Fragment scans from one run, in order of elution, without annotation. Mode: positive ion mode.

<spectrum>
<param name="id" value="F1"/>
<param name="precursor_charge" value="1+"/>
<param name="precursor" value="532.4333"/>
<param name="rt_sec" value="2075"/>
<peak_mz>97.065 100.112 277.215 375.171 431.233 487.296</peak_mz>
<height>0.05 1.00 0.05 0.46 0.42 0.11</height>
</spectrum>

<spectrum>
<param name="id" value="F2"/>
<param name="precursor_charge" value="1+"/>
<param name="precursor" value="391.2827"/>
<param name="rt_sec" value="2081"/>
<peak_mz>113.100 148.937 166.970 261.098 279.110 373.404</peak_mz>
<height>0.26 0.97 0.22 0.19 1.00 0.11</height>
</spectrum>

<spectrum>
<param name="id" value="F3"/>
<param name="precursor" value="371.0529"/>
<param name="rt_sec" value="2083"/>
<peak_mz>116.968 195.035 268.948 285.008 310.996 329.006 353.042 355.068 371.053</peak_mz>
<height>0.15 1.00 0.08 0.04 0.10 0.12 0.04 0.05 0.06</height>
</spectrum>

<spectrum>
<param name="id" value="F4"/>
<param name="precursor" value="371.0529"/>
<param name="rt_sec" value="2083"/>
<peak_mz>129.017 194.997 259.157 295.057 311.155 329.012 353.116 355.089</peak_mz>
<height>0.05 0.12 0.15 0.06 0.04 0.46 0.12 1.00</height>
</spectrum>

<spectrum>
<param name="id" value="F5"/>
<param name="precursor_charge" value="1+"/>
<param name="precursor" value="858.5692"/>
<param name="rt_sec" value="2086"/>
<peak_mz>120.965 133.100 143.864 184.072 207.997 218.115 341.302 421.356 506.380 518.743 651.526 673.514 712.232 740.896 771.488 814.086</peak_mz>
<height>0.09 0.05 0.05 0.68 1.00 0.05 0.08 0.05 0.05 0.05 0.15 0.40 0.05 0.04 0.49 0.05</height>
</spectrum>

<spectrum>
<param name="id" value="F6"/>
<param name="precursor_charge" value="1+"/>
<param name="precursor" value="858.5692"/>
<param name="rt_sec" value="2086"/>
<peak_mz>207.998 651.725 655.602 671.600 673.572 760.653 771.592 840.720</peak_mz>
<height>0.04 0.06 0.08 0.04 1.00 0.05 0.44 0.16</height>
</spectrum>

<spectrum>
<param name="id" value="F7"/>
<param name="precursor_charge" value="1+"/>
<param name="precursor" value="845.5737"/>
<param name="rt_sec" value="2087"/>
<peak_mz>120.966 184.072 195.002 217.158 219.173 222.012 260.163 339.287 340.291 346.174 387.286 459.247 460.250 461.253 488.222 505.231 506.234 507.237</peak_mz>
<height>0.17 0.36 0.09 0.18 1.00 0.08 0.08 0.19 0.11 0.13 0.08 0.16 0.20 0.11 0.10 0.23 0.47 0.40</height>
</spectrum>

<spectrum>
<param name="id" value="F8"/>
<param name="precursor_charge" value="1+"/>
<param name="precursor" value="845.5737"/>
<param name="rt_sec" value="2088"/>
<peak_mz>217.122 219.150 346.129 459.360 460.320 505.316 506.274 507.269 564.363 576.291 632.342 660.556 688.363 827.569</peak_mz>
<height>0.11 0.35 0.16 0.07 0.04 0.11 0.17 0.20 1.00 0.07 0.69 0.09 0.09 0.19</height>
</spectrum>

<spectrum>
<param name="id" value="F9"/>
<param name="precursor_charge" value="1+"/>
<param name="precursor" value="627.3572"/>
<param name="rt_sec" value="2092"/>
<peak_mz>194.946 269.247 315.273 341.265 342.304 567.242 582.439 584.761 608.749 609.551 610.520</peak_mz>
<height>0.36 0.06 0.05 1.00 0.05 0.06 0.05 0.05 0.06 0.15 0.04</height>
</spectrum>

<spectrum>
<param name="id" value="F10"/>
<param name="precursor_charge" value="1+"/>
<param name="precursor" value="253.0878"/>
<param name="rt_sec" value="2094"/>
<peak_mz>109.117 123.114 137.122 151.155 169.055 179.173 193.023 195.001 197.114 207.238 211.006 217.180 225.139 235.161 235.997</peak_mz>
<height>0.04 0.05 0.06 0.05 0.08 0.05 0.14 0.63 0.12 0.16 0.69 0.20 0.07 1.00 0.05</height>
</spectrum>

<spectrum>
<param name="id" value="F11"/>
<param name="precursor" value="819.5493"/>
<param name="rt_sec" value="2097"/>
<peak_mz>337.279 338.309 339.272 340.287 433.212 459.286 460.978 462.096 463.287 464.255 481.257 483.291 507.312 602.669 633.711 634.628 800.634 801.666</peak_mz>
<height>0.40 0.34 0.43 0.34 0.51 0.34 0.07 0.09 0.10 0.08 1.00 0.08 0.15 0.08 0.10 0.74 0.13 0.56</height>
</spectrum>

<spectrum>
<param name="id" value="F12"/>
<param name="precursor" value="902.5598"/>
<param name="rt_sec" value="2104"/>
<peak_mz>466.355 492.322 597.390 603.517 605.542 642.601 717.756 744.404 815.628 816.558 817.526 840.785 842.605 843.667 844.579 870.716 884.565 885.764</peak_mz>
<height>0.14 0.10 0.26 0.15 0.11 0.24 0.33 0.11 0.56 0.28 0.99 0.12 0.38 0.12 0.14 0.10 1.00 0.22</height>
</spectrum>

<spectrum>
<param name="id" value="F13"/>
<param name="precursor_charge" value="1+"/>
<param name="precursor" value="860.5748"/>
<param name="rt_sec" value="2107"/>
<peak_mz>208.033 404.283 475.208 503.277 504.156 581.281 653.779 657.545 674.560 675.559 755.603 762.895 773.556 800.747 801.495 802.438 842.672 843.805</peak_mz>
<height>0.06 0.05 0.12 0.11 0.16 0.05 0.20 0.08 0.07 1.00 0.05 0.06 0.64 0.07 0.11 0.08 0.40 0.10</height>
</spectrum>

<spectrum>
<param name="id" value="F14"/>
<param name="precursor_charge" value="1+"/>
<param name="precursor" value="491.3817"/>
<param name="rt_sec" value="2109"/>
<peak_mz>321.099 377.308 403.128 417.301 431.319 433.378 435.307 446.276 455.539 473.492 474.523 483.333</peak_mz>
<height>0.05 0.04 0.08 0.09 0.13 0.09 0.06 1.00 0.05 0.70 0.07 0.05</height>
</spectrum>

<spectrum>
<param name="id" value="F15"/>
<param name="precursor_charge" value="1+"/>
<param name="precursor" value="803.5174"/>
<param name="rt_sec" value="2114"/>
<peak_mz>269.166 293.218 311.178 339.270 385.253 386.148 465.252 475.397 586.570 618.481 649.489 662.557 705.491 729.581 743.545 760.641 785.573 786.667</peak_mz>
<height>0.05 0.13 0.29 0.63 0.78 0.06 0.06 0.12 0.08 0.20 0.07 0.09 0.05 0.05 0.06 0.05 1.00 0.07</height>
</spectrum>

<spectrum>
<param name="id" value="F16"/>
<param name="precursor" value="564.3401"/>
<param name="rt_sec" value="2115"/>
<peak_mz>219.164 260.132 346.200 546.463 547.502</peak_mz>
<height>0.11 0.13 1.00 0.07 0.07</height>
</spectrum>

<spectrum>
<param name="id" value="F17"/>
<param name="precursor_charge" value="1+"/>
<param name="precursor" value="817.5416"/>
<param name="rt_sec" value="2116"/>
<peak_mz>176.991 184.072 185.076 195.002 198.973 361.274 433.228 461.201 463.217 479.215 481.231 505.230 573.482 599.499 600.504 632.569 645.479</peak_mz>
<height>0.04 1.00 0.13 0.46 0.11 0.06 0.07 0.06 0.09 0.05 0.06 0.06 0.05 0.06 0.38 0.09 0.09</height>
</spectrum>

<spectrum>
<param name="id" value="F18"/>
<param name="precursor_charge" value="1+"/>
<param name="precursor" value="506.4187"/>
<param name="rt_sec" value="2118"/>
<peak_mz>155.056 283.052 425.288 443.291 446.335 448.351 461.278 488.450 489.484</peak_mz>
<height>0.11 0.04 0.07 0.15 0.05 0.05 1.00 0.33 0.12</height>
</spectrum>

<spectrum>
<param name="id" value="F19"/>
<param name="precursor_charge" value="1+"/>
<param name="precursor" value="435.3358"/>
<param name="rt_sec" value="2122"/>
<peak_mz>85.106 86.121 127.037 128.132 141.043 142.059 275.095 276.144 277.064 289.184 290.106 291.192 294.122 295.130 309.236 320.964 322.850 417.362</peak_mz>
<height>0.52 0.18 0.82 0.44 0.66 0.65 0.34 0.62 0.74 0.30 0.71 1.00 0.22 0.29 0.23 0.18 0.51 0.67</height>
</spectrum>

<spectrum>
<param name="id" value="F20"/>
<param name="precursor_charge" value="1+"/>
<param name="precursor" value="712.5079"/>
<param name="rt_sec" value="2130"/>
<peak_mz>155.025 245.183 263.239 301.313 302.302 320.362 375.302 376.352 393.301 449.432 456.302 540.546 576.629 614.588 649.662 667.685 694.515 695.503</peak_mz>
<height>0.20 0.16 0.25 0.14 0.26 0.25 0.18 0.28 0.14 0.15 0.36 0.13 1.00 0.25 0.15 0.17 0.58 0.19</height>
</spectrum>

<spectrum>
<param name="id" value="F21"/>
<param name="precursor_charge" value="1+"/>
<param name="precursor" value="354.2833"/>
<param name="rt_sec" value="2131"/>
<peak_mz>103.073 175.108 336.387 337.255</peak_mz>
<height>1.00 0.74 0.09 0.33</height>
</spectrum>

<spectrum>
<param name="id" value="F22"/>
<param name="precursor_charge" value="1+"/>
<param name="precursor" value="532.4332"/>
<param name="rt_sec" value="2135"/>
<peak_mz>100.112 375.171 431.232 487.298</peak_mz>
<height>1.00 0.23 0.21 0.06</height>
</spectrum>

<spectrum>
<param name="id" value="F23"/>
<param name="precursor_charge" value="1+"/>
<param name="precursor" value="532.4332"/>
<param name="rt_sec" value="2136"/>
<peak_mz>431.324 433.332 451.303 458.406 469.356 472.485 487.294 488.367 514.467 515.428</peak_mz>
<height>0.21 0.92 0.05 0.04 0.11 0.06 1.00 0.05 0.25 0.28</height>
</spectrum>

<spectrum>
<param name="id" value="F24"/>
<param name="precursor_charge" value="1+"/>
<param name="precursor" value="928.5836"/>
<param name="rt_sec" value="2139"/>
<peak_mz>286.945 287.951 623.553 664.542 883.606</peak_mz>
<height>0.37 0.06 1.00 0.05 0.05</height>
</spectrum>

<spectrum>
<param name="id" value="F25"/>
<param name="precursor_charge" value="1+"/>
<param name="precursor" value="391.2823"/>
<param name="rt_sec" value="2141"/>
<peak_mz>71.103 113.074 148.971 166.983 261.024 279.091 279.798 373.381</peak_mz>
<height>0.13 0.34 1.00 0.18 0.24 0.85 0.04 0.08</height>
</spectrum>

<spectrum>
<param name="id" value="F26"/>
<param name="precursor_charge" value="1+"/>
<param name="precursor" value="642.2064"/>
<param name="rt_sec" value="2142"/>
<peak_mz>100.112 221.084 223.062 237.078 281.049 285.008 299.061 341.015 355.068 359.027 371.099 429.090 547.619</peak_mz>
<height>0.08 0.05 0.16 0.43 0.12 0.24 0.24 0.13 1.00 0.15 0.05 0.06 0.04</height>
</spectrum>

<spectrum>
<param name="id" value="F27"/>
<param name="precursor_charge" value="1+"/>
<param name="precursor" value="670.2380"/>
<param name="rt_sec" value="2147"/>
<peak_mz>100.112 221.084 223.064 237.078 257.039 258.042 261.068 281.050 285.008 299.062 341.015 355.068 359.027 370.166 407.086 408.083 463.146 464.150</peak_mz>
<height>0.12 0.08 0.10 0.21 0.20 0.09 0.08 0.12 0.31 0.11 0.11 1.00 0.21 0.16 0.08 0.08 0.08 0.09</height>
</spectrum>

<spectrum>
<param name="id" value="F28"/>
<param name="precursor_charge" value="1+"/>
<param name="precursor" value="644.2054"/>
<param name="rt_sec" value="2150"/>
<peak_mz>222.995 225.080 355.027 356.096 357.019 371.073 372.053 373.076 445.089 446.103 447.070 579.104 594.503 595.170 609.212</peak_mz>
<height>0.08 0.05 0.17 0.12 0.31 0.19 0.15 0.35 0.06 0.05 0.26 0.05 0.15 1.00 0.20</height>
</spectrum>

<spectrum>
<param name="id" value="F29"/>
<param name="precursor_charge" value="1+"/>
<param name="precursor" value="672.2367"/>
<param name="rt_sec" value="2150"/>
<peak_mz>223.055 224.102 225.060 355.067 356.094 357.077 371.084 372.132 373.109 445.206 446.226 447.213 579.212 595.055 609.148</peak_mz>
<height>0.10 0.06 0.06 0.39 0.29 0.64 0.29 0.20 0.57 0.08 0.13 0.44 0.10 1.00 0.25</height>
</spectrum>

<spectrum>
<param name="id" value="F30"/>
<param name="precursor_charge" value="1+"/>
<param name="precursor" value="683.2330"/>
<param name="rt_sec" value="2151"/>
<peak_mz>311.194 325.320 498.473 502.568 521.645 559.665 585.582 595.499 607.517 619.666 620.670 623.546 624.573 637.517 638.515 648.603 664.640 665.689</peak_mz>
<height>0.17 0.15 0.42 0.44 0.18 0.21 0.23 0.17 0.19 0.18 0.21 0.21 0.85 0.23 0.92 0.25 0.47 1.00</height>
</spectrum>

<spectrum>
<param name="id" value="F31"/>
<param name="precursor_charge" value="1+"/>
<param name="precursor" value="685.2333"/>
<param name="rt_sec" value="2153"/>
<peak_mz>295.143 341.042 342.120 355.098 356.115 429.141 430.135 446.176 449.312 549.607 587.617 624.780 625.624 627.449 629.416 666.736 667.597 668.495</peak_mz>
<height>0.04 0.13 0.17 0.14 0.18 0.61 1.00 0.07 0.06 0.05 0.07 0.04 0.09 0.04 0.13 0.06 0.09 0.07</height>
</spectrum>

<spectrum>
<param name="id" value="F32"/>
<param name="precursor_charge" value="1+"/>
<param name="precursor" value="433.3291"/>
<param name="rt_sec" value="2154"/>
<peak_mz>85.104 99.106 127.066 141.066 148.952 275.098 289.108 293.117 307.150</peak_mz>
<height>0.28 0.17 0.62 0.61 0.10 1.00 0.90 0.28 0.23</height>
</spectrum>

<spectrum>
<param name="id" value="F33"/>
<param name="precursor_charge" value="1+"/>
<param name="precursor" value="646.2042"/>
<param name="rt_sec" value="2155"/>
<peak_mz>224.974 355.035 356.059 357.064 358.029 359.034 372.121 373.075 374.084 375.103 447.080 448.078 449.115 581.068 595.423 596.365 597.136 611.158</peak_mz>
<height>0.07 0.07 0.07 0.22 0.12 0.17 0.06 0.31 0.13 0.15 0.13 0.06 0.16 0.06 0.06 0.13 1.00 0.20</height>
</spectrum>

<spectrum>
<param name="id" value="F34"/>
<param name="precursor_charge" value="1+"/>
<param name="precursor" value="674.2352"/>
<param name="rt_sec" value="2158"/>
<peak_mz>355.171 356.215 357.108 358.150 359.088 372.152 373.218 374.124 375.129 447.234 448.235 449.173 581.250 596.408 597.192 611.249 656.627 657.582</peak_mz>
<height>0.11 0.13 0.52 0.25 0.26 0.09 0.34 0.22 0.23 0.20 0.12 0.28 0.10 0.19 1.00 0.25 0.11 0.11</height>
</spectrum>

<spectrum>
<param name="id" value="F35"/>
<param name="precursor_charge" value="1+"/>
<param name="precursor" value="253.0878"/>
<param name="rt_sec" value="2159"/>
<peak_mz>109.148 123.127 141.080 169.080 175.017 179.170 193.098 195.014 197.244 207.205 211.016 217.150 225.243 235.180 236.199</peak_mz>
<height>0.06 0.05 0.05 0.09 0.04 0.07 0.20 0.82 0.06 0.22 0.83 0.22 0.05 1.00 0.04</height>
</spectrum>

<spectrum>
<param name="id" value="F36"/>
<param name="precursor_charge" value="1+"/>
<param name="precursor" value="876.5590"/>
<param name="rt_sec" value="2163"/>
<peak_mz>394.241 552.512 553.439 603.649 612.506 613.466 623.702 691.645 770.585 771.524 789.505 791.580 817.885 818.559 830.785 831.617 858.641 859.761</peak_mz>
<height>0.09 0.12 0.12 0.11 0.11 0.06 0.14 0.25 0.06 0.54 0.30 0.34 0.16 1.00 0.07 0.44 0.18 0.06</height>
</spectrum>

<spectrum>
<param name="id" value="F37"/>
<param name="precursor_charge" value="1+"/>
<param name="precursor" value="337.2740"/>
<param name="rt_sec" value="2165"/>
<peak_mz>107.147 119.152 121.127 133.054 135.070 137.163 147.174 149.141 161.149 163.190 175.207 179.184 219.235 263.228 277.164 279.141 319.274 320.199</peak_mz>
<height>0.10 0.11 0.29 0.11 0.21 0.15 0.14 0.23 0.16 0.26 0.19 0.12 0.09 0.76 0.13 0.21 1.00 0.15</height>
</spectrum>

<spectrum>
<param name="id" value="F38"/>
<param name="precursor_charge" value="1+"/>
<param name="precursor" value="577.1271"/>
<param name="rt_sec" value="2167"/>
<peak_mz>221.057 239.184 265.222 267.191 281.138 321.354 355.131 415.151 479.451 489.241 503.594 514.452 517.417 519.346 541.559 558.611 559.549 560.559</peak_mz>
<height>0.56 0.15 0.12 0.09 0.23 0.17 0.53 0.38 0.10 0.15 0.11 0.12 0.19 0.22 0.10 0.54 1.00 0.44</height>
</spectrum>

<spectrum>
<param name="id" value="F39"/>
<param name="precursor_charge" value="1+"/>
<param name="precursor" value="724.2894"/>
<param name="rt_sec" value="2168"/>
<peak_mz>183.974 360.325 361.369 364.319 365.321 366.322 539.638 583.637 594.333 625.566 626.658 661.718 666.547 679.560 680.531 705.615 706.587 707.528</peak_mz>
<height>0.21 0.41 0.28 1.00 0.46 0.21 0.40 0.56 0.16 0.34 0.19 0.26 0.21 0.51 0.23 0.42 0.92 0.44</height>
</spectrum>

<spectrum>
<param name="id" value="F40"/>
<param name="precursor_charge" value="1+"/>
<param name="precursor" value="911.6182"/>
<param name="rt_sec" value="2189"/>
<peak_mz>454.494 548.406 623.669 624.731 646.706 651.630 652.601 739.711 765.496 830.856 835.642 837.662 851.617 855.585 867.778 873.473 875.573 893.619</peak_mz>
<height>0.19 0.29 0.21 0.58 0.23 0.79 0.25 0.23 0.25 0.21 0.19 0.19 0.20 0.20 0.20 0.30 0.51 1.00</height>
</spectrum>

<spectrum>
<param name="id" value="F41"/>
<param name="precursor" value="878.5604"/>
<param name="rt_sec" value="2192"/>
<peak_mz>590.362 599.739 605.674 623.162 684.326 693.582 705.542 761.411 791.455 797.829 815.784 818.872 820.596 833.678 842.561 844.568 860.509 861.493</peak_mz>
<height>0.11 0.14 0.11 0.15 0.17 0.61 0.10 0.13 0.47 0.13 0.12 0.29 0.71 0.20 0.15 0.13 1.00 0.31</height>
</spectrum>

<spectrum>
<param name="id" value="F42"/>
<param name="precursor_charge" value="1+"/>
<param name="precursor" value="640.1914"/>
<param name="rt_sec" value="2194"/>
<peak_mz>281.037 297.066 298.981 355.069 371.120 373.021 455.470 576.577 577.548 581.426 582.421 583.371 593.256 594.990 595.719 621.428 622.453 623.506</peak_mz>
<height>1.00 0.83 0.20 0.40 0.11 0.19 0.06 0.05 0.09 0.05 0.05 0.12 0.05 0.81 0.05 0.07 0.20 0.06</height>
</spectrum>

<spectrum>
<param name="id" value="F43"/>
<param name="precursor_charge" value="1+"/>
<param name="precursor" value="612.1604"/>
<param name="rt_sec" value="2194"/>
<peak_mz>100.112 149.045 221.084 223.079 226.886 239.094 281.051 283.047 285.008 286.008 287.006 299.060 301.060 355.069 356.070 357.066 402.977 417.035</peak_mz>
<height>0.14 0.18 0.24 0.13 0.07 0.13 0.14 0.10 0.27 0.07 0.18 0.16 0.14 0.61 0.33 1.00 0.14 0.14</height>
</spectrum>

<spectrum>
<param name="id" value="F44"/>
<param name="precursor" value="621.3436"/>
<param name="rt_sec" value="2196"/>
<peak_mz>161.050 225.034 229.063 239.066 281.216 295.209 337.187 351.230 415.208 416.155 509.252 565.367</peak_mz>
<height>0.05 0.19 0.10 0.15 0.05 0.04 0.14 0.04 1.00 0.07 0.07 0.32</height>
</spectrum>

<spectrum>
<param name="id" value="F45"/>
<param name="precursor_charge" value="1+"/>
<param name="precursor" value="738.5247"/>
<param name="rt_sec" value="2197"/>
<peak_mz>210.809 304.220 313.343 364.195 375.204 476.250 553.471 566.578 584.696 597.617 602.719 639.675 657.552 662.655 675.566 693.531 720.625 721.575</peak_mz>
<height>0.13 0.13 0.09 0.11 0.53 0.11 0.17 0.21 0.12 1.00 0.37 0.16 0.17 0.12 0.34 0.27 0.59 0.10</height>
</spectrum>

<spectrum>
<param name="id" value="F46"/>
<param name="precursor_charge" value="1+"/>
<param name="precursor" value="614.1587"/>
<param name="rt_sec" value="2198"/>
<peak_mz>281.101 282.024 283.114 297.013 298.064 299.023 300.327 301.094 355.064 356.059 357.083 358.135 359.154 533.450 569.538 595.947 596.691 597.317</peak_mz>
<height>0.29 0.12 0.19 0.22 0.10 0.26 0.06 0.08 0.15 0.09 0.27 0.08 0.09 0.07 0.11 0.17 0.39 1.00</height>
</spectrum>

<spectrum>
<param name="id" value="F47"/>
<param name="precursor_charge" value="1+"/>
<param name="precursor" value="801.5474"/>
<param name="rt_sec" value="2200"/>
<peak_mz>203.102 219.137 728.352 783.888 784.584</peak_mz>
<height>0.07 1.00 0.09 0.12 0.29</height>
</spectrum>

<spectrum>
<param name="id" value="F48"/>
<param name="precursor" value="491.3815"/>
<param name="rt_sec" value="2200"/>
<peak_mz>445.362 446.306 473.463</peak_mz>
<height>0.10 1.00 0.12</height>
</spectrum>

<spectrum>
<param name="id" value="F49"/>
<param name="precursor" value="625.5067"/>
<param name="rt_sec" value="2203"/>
<peak_mz>130.991 143.081 145.033 159.031 169.033 171.048 185.067 211.113 213.109 239.147 240.216 313.257 314.245 315.222 339.257 367.250 368.244 369.357</peak_mz>
<height>0.14 0.16 0.15 0.15 0.13 0.14 0.12 0.12 0.13 0.25 0.17 1.00 0.91 0.25 0.24 0.17 0.25 0.14</height>
</spectrum>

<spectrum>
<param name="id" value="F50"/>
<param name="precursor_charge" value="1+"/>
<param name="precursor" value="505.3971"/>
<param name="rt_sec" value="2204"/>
<peak_mz>281.073 283.032 319.165 378.301 417.108 418.214 424.247 442.280 445.430 447.378 459.358 460.232 469.446 470.243 487.405 488.313 489.133 497.292</peak_mz>
<height>0.11 0.27 0.08 0.07 0.10 0.13 0.08 0.09 0.17 0.17 0.18 0.68 0.13 0.08 1.00 0.30 0.13 0.19</height>
</spectrum>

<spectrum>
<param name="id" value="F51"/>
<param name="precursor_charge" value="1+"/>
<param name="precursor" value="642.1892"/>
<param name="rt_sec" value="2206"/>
<peak_mz>223.116 281.115 282.158 283.105 297.050 298.050 299.108 300.153 355.073 357.172 371.113 373.173 445.242 579.012 593.089 597.020 624.554 625.685</peak_mz>
<height>0.25 0.44 0.34 0.61 0.57 0.36 0.81 0.17 0.78 0.27 0.76 0.17 0.56 0.18 0.98 1.00 0.30 0.16</height>
</spectrum>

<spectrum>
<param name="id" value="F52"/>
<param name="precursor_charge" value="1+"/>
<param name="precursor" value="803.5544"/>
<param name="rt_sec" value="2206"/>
<peak_mz>182.985 184.072 185.077 198.975 219.173 220.177 221.180 258.941 262.210 291.358 316.066 549.459 570.281 642.221 746.002 774.807</peak_mz>
<height>0.06 1.00 0.12 0.05 0.80 0.54 0.09 0.06 0.05 0.04 0.05 0.07 0.06 0.05 0.05 0.05</height>
</spectrum>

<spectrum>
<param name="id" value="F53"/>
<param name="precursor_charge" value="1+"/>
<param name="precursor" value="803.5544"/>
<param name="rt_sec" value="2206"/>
<peak_mz>203.106 204.113 219.115 220.098 221.162 618.528 729.638 730.491 784.795 785.771 786.559</peak_mz>
<height>0.07 0.06 1.00 0.82 0.20 0.04 0.05 0.14 0.07 0.23 0.61</height>
</spectrum>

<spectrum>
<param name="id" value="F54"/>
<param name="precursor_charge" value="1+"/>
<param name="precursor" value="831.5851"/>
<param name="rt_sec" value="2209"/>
<peak_mz>184.070 203.064 204.187 219.154 220.127 221.126 447.270 505.173 637.418 646.482 659.595 729.787 771.648 772.601 786.549 812.759 813.666</peak_mz>
<height>0.05 0.10 0.05 1.00 0.64 0.10 0.08 0.05 0.06 0.18 0.06 0.07 0.08 0.05 0.06 0.09 0.20</height>
</spectrum>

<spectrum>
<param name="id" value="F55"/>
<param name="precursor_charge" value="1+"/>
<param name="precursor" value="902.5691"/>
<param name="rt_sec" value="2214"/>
<peak_mz>286.945 455.338 456.440 469.366 470.361 599.408 603.604 639.607 642.625 647.321 650.680 717.649 815.509 842.558 843.621 844.649 870.588 884.736</peak_mz>
<height>1.00 0.10 0.11 0.14 0.20 0.10 0.11 0.10 0.05 0.10 0.06 0.09 0.06 0.14 0.06 0.71 0.05 0.24</height>
</spectrum>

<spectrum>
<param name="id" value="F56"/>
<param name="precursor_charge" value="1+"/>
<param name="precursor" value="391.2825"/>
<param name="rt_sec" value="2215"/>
<peak_mz>71.100 113.066 148.939 166.986 260.998 279.104 373.284</peak_mz>
<height>0.14 0.31 0.92 0.23 0.24 1.00 0.09</height>
</spectrum>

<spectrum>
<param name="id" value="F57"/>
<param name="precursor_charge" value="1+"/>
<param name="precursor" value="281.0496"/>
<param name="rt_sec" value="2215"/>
<peak_mz>179.092 221.139 265.019 266.998 281.050</peak_mz>
<height>0.01 0.01 0.13 0.03 1.00</height>
</spectrum>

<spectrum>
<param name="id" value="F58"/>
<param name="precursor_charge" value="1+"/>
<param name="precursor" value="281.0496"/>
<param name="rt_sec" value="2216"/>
<peak_mz>139.169 153.162 165.187 169.132 207.106 221.157 223.278 235.202 239.214 245.200 263.181 264.192</peak_mz>
<height>0.04 0.04 0.05 0.05 0.07 0.79 0.05 0.08 0.08 0.20 1.00 0.05</height>
</spectrum>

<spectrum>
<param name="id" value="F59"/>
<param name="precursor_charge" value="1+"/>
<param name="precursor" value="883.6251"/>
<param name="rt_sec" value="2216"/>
<peak_mz>100.112 184.072 283.018 284.021 285.023 293.224 311.234 313.273 314.275 367.261 601.507 623.490</peak_mz>
<height>0.12 0.05 1.00 0.30 0.18 0.04 0.07 0.15 0.04 0.08 0.12 0.19</height>
</spectrum>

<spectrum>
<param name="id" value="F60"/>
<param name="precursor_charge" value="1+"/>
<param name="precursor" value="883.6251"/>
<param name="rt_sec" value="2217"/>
<peak_mz>282.947 313.298 367.238 621.587 622.543 623.544 624.567 641.604 698.558 865.643</peak_mz>
<height>0.14 0.04 0.04 0.12 0.24 1.00 0.04 0.04 0.08 0.05</height>
</spectrum>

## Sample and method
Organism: Mus musculus
Acquired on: LTQ Orbitrap Velos Pro
Study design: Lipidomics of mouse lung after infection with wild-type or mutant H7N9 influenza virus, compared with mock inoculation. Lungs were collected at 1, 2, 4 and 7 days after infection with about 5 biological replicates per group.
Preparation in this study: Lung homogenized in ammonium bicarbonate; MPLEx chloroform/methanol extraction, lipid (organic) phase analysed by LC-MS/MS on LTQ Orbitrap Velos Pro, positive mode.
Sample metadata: method: lipidomics LC-MS/MS positive mode, LTQ Orbitrap Velos Pro; time: 7 days; material: lung
Study: Mouse lung lipidomics response to a wild type infectious clone of H7N9 Influenza virus and mutants
Tags: omics, lipidomics, H7N9
MassIVE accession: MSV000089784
